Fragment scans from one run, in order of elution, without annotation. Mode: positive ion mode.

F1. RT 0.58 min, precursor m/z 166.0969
(91.068 0.08)
(93.090 0.06)
(103.068 0.65)
(104.073 0.04)
(120.094 1.00)
(121.101 0.14)
(122.073 0.04)

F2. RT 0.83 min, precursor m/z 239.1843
(95.102 0.09)
(100.052 0.13)
(120.096 0.15)
(121.080 0.11)
(123.130 1.00)
(124.133 0.11)
(148.088 0.12)
(166.096 0.73)
(167.103 0.15)
(239.184 0.83)

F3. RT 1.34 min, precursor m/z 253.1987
(95.098 0.04)
(114.068 0.13)
(123.131 1.00)
(124.130 0.07)
(134.110 0.11)
(152.118 0.18)
(162.104 0.06)
(180.112 0.89)
(181.116 0.08)
(253.199 0.67)

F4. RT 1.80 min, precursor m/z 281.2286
(123.129 0.54)
(124.130 0.11)
(142.095 0.09)
(178.132 0.11)
(206.126 0.32)
(207.131 0.09)
(208.141 1.00)
(209.144 0.17)
(279.212 0.13)
(281.230 0.49)

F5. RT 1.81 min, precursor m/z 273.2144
(107.098 0.21)
(123.130 1.00)
(199.119 0.45)
(200.122 0.22)
(222.119 0.19)
(236.168 0.32)
(237.172 0.49)
(249.130 0.19)
(265.121 0.18)
(267.139 0.33)

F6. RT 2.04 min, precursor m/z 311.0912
(92.065 0.36)
(108.059 0.73)
(154.073 0.19)
(156.023 0.21)
(156.089 1.00)
(173.068 0.16)
(218.033 0.21)
(230.089 0.14)
(245.112 0.51)
(311.088 0.79)

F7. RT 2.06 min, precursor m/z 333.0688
(125.073 0.21)
(133.105 0.23)
(137.062 0.24)
(156.148 0.26)
(274.149 0.26)
(283.174 0.24)
(317.116 0.25)
(330.229 0.46)
(331.211 0.45)
(333.074 1.00)

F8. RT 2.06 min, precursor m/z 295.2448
(111.097 0.09)
(123.129 0.28)
(156.111 0.11)
(194.167 0.11)
(205.142 0.08)
(220.140 0.08)
(222.159 1.00)
(223.164 0.20)
(292.222 0.09)
(295.245 0.56)

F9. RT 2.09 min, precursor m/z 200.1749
(91.068 0.13)
(93.084 0.25)
(95.100 1.00)
(96.101 0.09)
(105.086 0.09)
(106.085 0.04)
(109.117 0.07)
(119.100 0.07)
(123.125 0.05)

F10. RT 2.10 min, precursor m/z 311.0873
(92.063 0.23)
(108.058 0.53)
(154.073 0.17)
(156.024 0.19)
(156.087 1.00)
(157.091 0.15)
(173.066 0.13)
(218.033 0.23)
(245.111 0.46)
(311.088 0.40)

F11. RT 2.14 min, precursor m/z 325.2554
(119.098 0.23)
(121.113 0.21)
(145.113 0.27)
(227.187 0.27)
(245.199 0.30)
(255.183 0.50)
(273.192 0.69)
(290.217 0.46)
(291.203 1.00)
(292.208 0.20)

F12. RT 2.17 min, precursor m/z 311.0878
(92.065 0.06)
(108.059 0.09)
(123.130 0.27)
(156.090 0.08)
(170.127 0.08)
(208.178 0.07)
(236.173 1.00)
(237.176 0.08)
(309.257 0.42)
(311.086 0.13)

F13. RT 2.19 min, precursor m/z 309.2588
(108.062 0.06)
(123.129 0.23)
(125.109 0.05)
(156.091 0.05)
(208.179 0.08)
(234.160 0.05)
(236.174 1.00)
(237.176 0.22)
(245.109 0.09)
(309.256 0.46)

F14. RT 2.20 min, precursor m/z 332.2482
(85.038 0.06)
(93.084 0.06)
(135.123 0.05)
(136.081 0.05)
(144.116 0.11)
(237.103 0.04)
(255.163 0.12)
(261.163 0.04)
(330.196 0.05)
(332.248 1.00)

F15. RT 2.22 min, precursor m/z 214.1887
(91.068 0.16)
(93.084 0.08)
(95.099 1.00)
(96.102 0.06)
(105.081 0.18)
(107.095 0.04)
(109.114 0.23)
(119.096 0.04)
(125.110 0.04)
(159.131 0.05)

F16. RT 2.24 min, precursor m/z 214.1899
(91.065 0.05)
(93.084 0.11)
(95.099 1.00)
(96.103 0.10)
(97.080 0.04)
(105.084 0.14)
(109.114 0.26)
(117.084 0.12)
(119.097 0.12)
(129.065 0.05)

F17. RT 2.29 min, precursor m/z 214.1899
(91.070 0.09)
(93.085 0.09)
(95.099 1.00)
(96.101 0.07)
(97.079 0.12)
(105.077 0.06)
(107.098 0.08)
(109.115 0.25)
(119.098 0.07)
(133.111 0.04)

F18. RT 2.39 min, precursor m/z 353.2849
(95.101 0.18)
(107.099 0.19)
(121.115 0.16)
(273.227 0.23)
(283.210 0.20)
(300.238 0.29)
(301.221 1.00)
(302.227 0.21)
(318.248 0.16)
(319.233 0.48)

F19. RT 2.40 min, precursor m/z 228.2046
(93.084 0.08)
(95.099 1.00)
(96.105 0.12)
(105.084 0.20)
(109.116 0.24)
(110.118 0.11)
(123.119 0.06)

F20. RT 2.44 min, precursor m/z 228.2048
(91.067 0.07)
(93.084 0.20)
(95.099 1.00)
(96.103 0.08)
(102.105 0.06)
(105.086 0.11)
(107.098 0.19)
(109.114 0.56)
(110.118 0.06)
(147.130 0.09)

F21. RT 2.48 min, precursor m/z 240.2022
(91.069 0.25)
(93.082 0.16)
(95.101 1.00)
(96.105 0.17)
(105.084 0.28)
(107.100 0.19)
(109.114 0.61)
(119.101 0.21)
(123.130 0.24)
(178.133 0.43)

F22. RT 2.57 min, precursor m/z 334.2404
(121.110 0.05)
(123.125 0.10)
(194.120 0.07)
(234.192 0.05)
(262.187 0.18)
(264.203 0.05)
(316.274 0.08)
(331.210 0.13)
(332.223 0.15)
(334.242 1.00)

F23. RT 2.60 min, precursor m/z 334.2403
(111.092 0.04)
(123.126 0.03)
(166.041 0.04)
(261.156 0.03)
(262.188 0.15)
(288.191 0.03)
(316.268 0.06)
(331.234 0.06)
(332.221 0.09)
(334.242 1.00)

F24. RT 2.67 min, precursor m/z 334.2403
(95.103 0.06)
(236.205 0.07)
(262.188 0.24)
(263.191 0.06)
(264.193 0.08)
(277.166 0.08)
(332.226 0.31)
(334.239 1.00)

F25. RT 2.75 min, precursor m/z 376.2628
(208.153 0.04)
(209.138 0.12)
(218.138 0.06)
(275.183 0.10)
(292.210 0.23)
(293.196 0.12)
(302.193 0.22)
(303.194 0.04)
(358.253 0.03)
(376.264 1.00)

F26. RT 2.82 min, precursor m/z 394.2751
(209.136 0.03)
(292.210 0.05)
(293.195 0.05)
(302.192 0.06)
(376.263 1.00)
(377.267 0.26)
(394.273 0.06)

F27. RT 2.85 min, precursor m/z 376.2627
(208.157 0.04)
(209.140 0.09)
(218.138 0.04)
(275.184 0.05)
(292.210 0.19)
(293.195 0.17)
(302.192 0.25)
(303.199 0.04)
(374.250 0.07)
(376.263 1.00)

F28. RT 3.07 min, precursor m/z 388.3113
(114.102 0.02)
(144.112 0.07)
(311.229 0.12)
(388.310 1.00)

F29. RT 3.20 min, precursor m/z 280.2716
(91.068 0.16)
(93.084 0.17)
(95.100 1.00)
(105.083 0.25)
(107.099 0.14)
(109.115 0.33)
(119.097 0.19)
(121.113 0.13)
(123.128 0.20)
(133.112 0.14)

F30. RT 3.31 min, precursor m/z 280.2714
(91.069 0.34)
(95.099 1.00)
(97.081 0.29)
(105.085 0.16)
(107.097 0.23)
(109.114 0.41)
(111.093 0.20)
(119.098 0.25)
(133.115 0.16)
(245.236 0.25)

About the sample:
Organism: Mus musculus
Mass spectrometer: micrOTOF-Q II
Preparation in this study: Heart tissue extracted into aqueous and organic phases; analysed by LC-MS on a micrOTOF-Q II.
Strain: C3H/HeJ
Material: heart tissue
Treatment: infected with Trypanosoma cruzi
Extract: organic
Study: Determinants of Chagas disease progression
